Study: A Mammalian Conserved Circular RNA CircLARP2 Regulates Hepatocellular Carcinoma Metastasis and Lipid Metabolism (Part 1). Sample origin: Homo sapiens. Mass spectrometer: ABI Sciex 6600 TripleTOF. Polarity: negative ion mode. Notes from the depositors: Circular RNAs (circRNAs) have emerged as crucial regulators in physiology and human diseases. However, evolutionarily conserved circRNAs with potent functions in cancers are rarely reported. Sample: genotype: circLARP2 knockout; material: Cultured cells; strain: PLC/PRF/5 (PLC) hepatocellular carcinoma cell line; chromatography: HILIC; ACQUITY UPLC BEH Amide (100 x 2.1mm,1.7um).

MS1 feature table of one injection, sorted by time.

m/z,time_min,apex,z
1025.7309,6.32,1.6e5,1
1202.0281,6.32,1.3e5,1
443.2237,6.32,1.2e5,-
917.4241,6.32,1.2e5,-
567.5372,6.32,1.1e5,-
647.4786,6.32,9.7e4,-
231.9320,6.34,4.1e5,-
383.1906,6.34,3.1e5,1
368.2427,6.34,1.7e5,-
889.7567,6.34,1.7e5,1
957.7441,6.34,1.7e5,1
1093.7192,6.34,1.1e5,-
311.0206,6.34,1.0e5,-
1196.0091,6.34,9.7e4,1
1123.6776,6.36,1.7e5,1
781.4488,6.38,1.1e5,-
806.5573,6.43,1.0e5,-
1352.7729,6.45,4.9e5,1
309.2809,6.45,2.2e5,-
694.4688,6.48,2.1e5,1
439.2389,6.48,1.2e5,1
1420.7609,6.48,1.1e5,1
792.4933,6.50,2.3e5,-
442.8956,6.50,1.1e5,-
717.5216,6.55,8.4e5,1
785.5088,6.55,1.8e5,1
853.4962,6.55,1.3e5,1
352.9210,6.55,1.1e5,-
657.5000,6.57,2.0e5,1
576.8654,6.57,1.9e5,-
644.8533,6.57,1.3e5,-
650.8703,6.57,1.3e5,-
766.5271,6.57,9.9e4,-
961.6082,6.59,9.0e5,1
414.8908,6.59,1.6e5,-
278.9157,6.59,1.5e5,-
550.8665,6.59,1.3e5,-
302.9001,6.59,1.1e5,-
951.5791,6.61,6.6e5,1
508.8777,6.61,2.4e5,1
582.8824,6.61,1.9e5,1
978.5987,6.61,1.4e5,1
618.8535,6.61,1.1e5,-
530.8691,6.61,9.7e4,-
717.4749,6.62,1.1e5,-
1149.6943,6.62,9.6e4,1
488.8960,6.64,1.7e5,-
556.8833,6.64,1.2e5,-
572.8549,6.64,9.9e4,-
459.3287,6.66,1.7e5,1
903.4669,6.68,3.6e5,2
505.3344,6.68,2.8e5,1
504.8671,6.77,1.2e5,-
720.4848,6.78,2.0e5,1
624.8707,6.78,9.8e4,-
482.8788,6.80,1.4e5,-
817.5059,6.87,2.7e5,1
829.4910,6.89,1.4e5,1
1408.7601,6.91,9.7e4,1
520.3790,6.93,6.1e5,1
588.3666,6.93,1.4e5,-
1340.7742,6.95,4.0e5,1
805.4902,6.96,3.6e5,1
564.3463,6.96,2.0e5,1
374.9078,7.02,1.5e5,-
1431.7891,7.03,1.0e5,1
459.3288,7.05,1.8e5,1
857.5126,7.05,9.9e4,-
855.5060,7.07,4.7e5,-
645.5003,7.07,2.1e5,1
1372.7998,7.07,1.7e5,1
705.5215,7.09,9.1e5,1
773.5094,7.09,2.1e5,1
841.4973,7.09,1.2e5,1
1137.6936,7.09,1.1e5,1
396.3495,7.10,4.2e5,1
422.3653,7.12,7.1e5,1
490.3529,7.12,2.0e5,1
820.5741,7.14,1.0e6,1
888.5613,7.14,2.0e5,1
867.5209,7.14,1.6e5,1
956.5492,7.14,9.7e4,1
805.5039,7.16,1.2e5,-
818.5581,7.16,9.5e4,1
831.5522,7.21,1.9e5,1
763.5635,7.23,7.9e5,1
703.5419,7.23,1.4e5,1
1243.7215,7.25,1.9e5,1
780.5194,7.25,1.7e5,1
708.4846,7.25,1.2e5,1
621.4396,7.25,1.1e5,1
796.5164,7.32,6.1e5,1
864.5039,7.32,1.2e5,1
717.4735,7.34,2.5e5,1
799.5259,7.34,1.0e5,1
855.5060,7.35,1.0e6,1
731.5373,7.35,4.2e5,1
1438.7719,7.35,2.9e5,1
923.4957,7.35,2.0e5,1
1506.7600,7.37,1.3e5,1
